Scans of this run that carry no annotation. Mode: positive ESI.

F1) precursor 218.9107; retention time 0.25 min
{"peakList": [[56.9653, 20], [84.9598, 56], [88.9526, 29], [102.9702, 14], [131.0014, 31], [149.0122, 100], [153.9365, 6], [162.9207, 23], [167.0230, 35], [177.0068, 47], [180.9310, 58], [195.0179, 12], [198.9419, 20], [208.9263, 27]]}

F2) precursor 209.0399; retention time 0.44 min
{"peakList": [[84.9600, 100], [102.9703, 12], [125.9864, 7], [143.9969, 23], [149.0598, 11], [186.9884, 6], [192.1019, 12], [209.0402, 78]]}

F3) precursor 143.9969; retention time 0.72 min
{"peakList": [[56.9652, 3], [78.9972, 2], [84.9598, 100], [97.0076, 13], [102.0129, 2], [102.9702, 20], [120.0235, 32], [120.9809, 11], [121.9660, 3], [122.0192, 36]]}

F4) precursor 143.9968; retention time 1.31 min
{"peakList": [[56.9652, 3], [71.9521, 2], [84.9598, 100], [97.0076, 11], [102.0129, 2], [102.9702, 23], [120.0235, 27], [120.9807, 11], [122.0192, 33]]}

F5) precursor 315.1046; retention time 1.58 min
{"peakList": [[103.1002, 4], [176.1964, 4], [216.1233, 25], [315.1042, 100]]}

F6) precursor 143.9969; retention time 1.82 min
{"peakList": [[56.9653, 3], [78.9973, 2], [84.9598, 100], [97.0077, 12], [102.9703, 23], [120.0236, 35], [120.9807, 11], [121.0272, 2], [121.9662, 3], [122.0193, 38]]}

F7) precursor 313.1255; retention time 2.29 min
{"peakList": [[67.0385, 3], [84.9600, 5], [91.9118, 3], [122.8563, 3], [141.0689, 3], [187.7901, 3], [192.9107, 14], [248.9001, 18], [266.9113, 5], [313.1259, 100]]}

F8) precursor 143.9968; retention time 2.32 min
{"peakList": [[78.9971, 3], [84.9597, 100], [97.0076, 21], [102.0129, 4], [102.9702, 24], [120.0236, 45], [120.9807, 11], [121.0271, 3], [121.9659, 3], [122.0191, 64]]}

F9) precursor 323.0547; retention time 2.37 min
{"peakList": [[72.9798, 3], [84.0586, 3], [84.8924, 4], [147.9627, 3], [176.1064, 22], [264.9489, 4], [269.1379, 4], [289.8010, 4], [323.0545, 100]]}

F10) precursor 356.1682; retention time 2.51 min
{"peakList": [[56.5709, 1], [57.2584, 1], [58.6395, 1], [65.8310, 1], [66.7034, 1], [90.9769, 2], [94.4924, 2], [150.5297, 2], [296.6277, 2], [356.1691, 100]]}

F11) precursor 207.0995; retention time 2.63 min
{"peakList": [[84.9598, 100], [102.9704, 26], [120.9809, 9], [125.9860, 10], [143.9970, 36], [149.0598, 3], [155.9580, 2], [162.0076, 3], [207.0989, 12]]}

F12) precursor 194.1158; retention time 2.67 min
{"peakList": [[58.0656, 17], [71.9522, 17], [107.0492, 3], [111.9683, 4], [112.9784, 4], [129.9790, 2], [130.9890, 7], [135.0440, 51], [194.1172, 100]]}

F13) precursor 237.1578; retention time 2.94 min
{"peakList": [[87.0857, 3], [113.1219, 3], [124.0561, 3], [190.1593, 6], [206.1175, 4], [218.1542, 17], [219.1578, 6], [237.1571, 100]]}

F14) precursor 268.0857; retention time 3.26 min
{"peakList": [[52.0494, 3], [77.9141, 5], [171.0327, 6], [176.0533, 5], [223.9967, 4], [227.0592, 48], [245.0698, 100], [263.0797, 37]]}

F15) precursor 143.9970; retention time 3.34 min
{"peakList": [[60.9580, 5], [78.9972, 4], [79.0180, 6], [84.9598, 100], [88.0231, 6], [97.0077, 18], [102.0130, 2], [102.9703, 24], [120.0237, 44], [120.9809, 12], [121.0271, 2], [121.9661, 7], [122.0193, 79]]}

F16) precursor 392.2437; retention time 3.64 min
{"peakList": [[63.9143, 3], [246.1852, 39], [264.1956, 3], [392.2438, 100]]}

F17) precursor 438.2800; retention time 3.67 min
{"peakList": [[89.0597, 3], [91.9112, 3], [274.2163, 38], [292.2258, 4], [438.2847, 100]]}

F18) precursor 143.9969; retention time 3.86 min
{"peakList": [[56.9651, 3], [57.0703, 3], [60.9581, 8], [71.0857, 3], [79.0180, 9], [84.9598, 100], [85.1013, 3], [88.0232, 7], [97.0077, 26], [102.9702, 27], [120.0235, 44], [120.9808, 11], [121.9661, 13], [122.0192, 89]]}

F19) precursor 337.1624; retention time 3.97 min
{"peakList": [[80.9478, 18], [163.1241, 4], [192.9388, 5], [198.2025, 4], [244.2409, 5], [296.3339, 5], [337.1621, 100]]}

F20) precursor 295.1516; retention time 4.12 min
{"peakList": [[84.9598, 28], [123.0952, 4], [158.9280, 10], [176.9385, 12], [181.1937, 5], [186.9222, 7], [194.9476, 5], [204.9331, 29], [214.9178, 22], [222.9431, 8], [232.9281, 100], [250.9386, 75]]}

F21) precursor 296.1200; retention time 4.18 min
{"peakList": [[84.9599, 23], [158.9283, 6], [172.0855, 6], [176.9386, 21], [204.9330, 23], [214.9171, 20], [232.9284, 100], [241.9503, 6], [250.9386, 75], [261.7835, 5]]}

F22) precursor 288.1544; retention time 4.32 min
{"peakList": [[89.9419, 4], [90.9766, 49], [107.9599, 4], [128.8692, 4], [220.9337, 15], [230.7536, 4], [242.9063, 5], [288.1540, 100]]}

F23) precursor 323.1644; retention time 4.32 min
{"peakList": [[77.8768, 5], [169.2118, 5], [197.0115, 12], [237.8834, 6], [282.1362, 8], [300.1474, 100], [301.1500, 8], [303.0220, 6], [318.1579, 26]]}

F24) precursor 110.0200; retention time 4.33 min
{"peakList": [[55.0547, 5], [67.0546, 25], [69.0703, 3], [77.9989, 5], [81.0702, 3], [87.0040, 100], [88.0040, 3], [90.9478, 3], [96.0091, 13], [99.0139, 2], [105.0030, 4], [105.9543, 2]]}

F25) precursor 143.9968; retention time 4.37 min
{"peakList": [[56.9652, 2], [60.9581, 10], [62.9293, 5], [79.0180, 18], [84.9598, 99], [88.0232, 10], [97.0076, 19], [102.9702, 20], [120.0235, 33], [120.9806, 7], [121.9661, 20], [122.0192, 100]]}

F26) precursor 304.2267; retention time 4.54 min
{"peakList": [[69.0138, 7], [77.8716, 7], [84.9594, 8], [90.9770, 7], [174.1283, 7], [258.8792, 8], [304.2250, 100]]}

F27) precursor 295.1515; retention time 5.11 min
{"peakList": [[57.0281, 4], [57.0702, 5], [93.0699, 5], [95.0852, 10], [107.0419, 5], [121.1017, 6], [135.1167, 5], [147.1171, 7], [182.9714, 5], [277.2161, 12], [295.1520, 100]]}

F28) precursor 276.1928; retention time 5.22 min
{"peakList": [[79.0085, 5], [93.0697, 12], [95.0853, 9], [104.0459, 5], [107.0853, 5], [121.1011, 7], [133.1011, 8], [276.1936, 100]]}

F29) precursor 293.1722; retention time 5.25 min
{"peakList": [[67.0545, 7], [95.0858, 6], [107.0853, 9], [109.0644, 8], [131.0855, 6], [152.9077, 6], [275.1723, 7], [275.1989, 21], [293.1723, 100]]}

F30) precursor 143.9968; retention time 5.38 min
{"peakList": [[56.9652, 10], [60.9581, 4], [62.9296, 15], [70.0130, 9], [79.0181, 66], [84.9598, 100], [88.0232, 58], [97.0077, 16], [102.9702, 28], [103.9557, 10], [120.0237, 19], [120.9808, 8], [121.9661, 90], [122.0192, 75]]}

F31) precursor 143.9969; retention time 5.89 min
{"peakList": [[56.9652, 14], [60.9581, 12], [62.9294, 16], [70.0128, 11], [79.0181, 94], [84.9598, 78], [88.0232, 72], [97.0077, 6], [102.9701, 20], [103.9554, 6], [120.0237, 20], [120.9805, 10], [121.9662, 100], [122.0192, 63]]}

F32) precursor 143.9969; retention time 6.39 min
{"peakList": [[56.9652, 12], [60.9581, 8], [62.9295, 18], [79.0180, 68], [84.9598, 32], [88.0232, 37], [97.0073, 2], [102.9706, 6], [103.9558, 4], [120.0236, 8], [120.9649, 3], [120.9810, 3], [121.9661, 100], [122.0191, 23]]}

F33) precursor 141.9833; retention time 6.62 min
{"peakList": [[56.9652, 5], [59.9306, 19], [60.9580, 13], [72.9374, 8], [74.0967, 5], [75.0998, 5], [79.0180, 60], [88.0232, 44], [91.9088, 4], [91.9143, 5], [97.0289, 4], [113.9636, 8], [118.9673, 100], [120.0236, 6]]}

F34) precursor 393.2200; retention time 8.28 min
{"peakList": [[56.9082, 3], [72.8919, 4], [251.1841, 5], [266.7546, 4], [276.6980, 4], [307.1340, 5], [309.1501, 21], [311.1666, 6], [327.1621, 19], [329.1776, 100], [347.1893, 35]]}

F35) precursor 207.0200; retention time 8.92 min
{"peakList": [[80.9480, 5], [113.9638, 4], [115.9641, 100], [116.9723, 6], [124.0870, 4], [133.9747, 37], [148.0868, 4], [156.9908, 4], [165.1135, 9], [165.9907, 6], [184.0017, 12]]}

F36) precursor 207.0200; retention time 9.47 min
{"peakList": [[115.9640, 100], [116.9717, 3], [133.9745, 30], [165.1135, 7], [165.9902, 6], [184.0010, 13]]}

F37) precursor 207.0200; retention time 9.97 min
{"peakList": [[115.9640, 100], [116.9723, 5], [133.9745, 35], [156.9905, 5], [165.9900, 5], [184.0015, 11]]}

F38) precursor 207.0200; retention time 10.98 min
{"peakList": [[115.9640, 100], [116.9726, 5], [133.9746, 35], [156.9911, 3], [165.9910, 7], [184.0014, 10]]}

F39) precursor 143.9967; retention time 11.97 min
{"peakList": [[56.9653, 8], [60.9582, 7], [62.9295, 16], [70.0128, 4], [79.0180, 40], [84.9598, 64], [88.0232, 28], [102.9703, 14], [103.9555, 8], [120.0236, 5], [120.9649, 18], [120.9806, 7], [121.9661, 100], [122.0192, 24]]}

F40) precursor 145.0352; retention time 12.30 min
{"peakList": [[62.9295, 6], [84.9598, 23], [97.0076, 9], [102.9701, 5], [103.9555, 3], [120.9807, 3], [121.9661, 34], [122.0192, 100]]}

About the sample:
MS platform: Q Exactive
Method: C18 positive mode Q Exactive
Run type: blank
Study: ONR Primary - Human-Plasma
Tags: GNPS, metabolomics, sleep, humans
Accession: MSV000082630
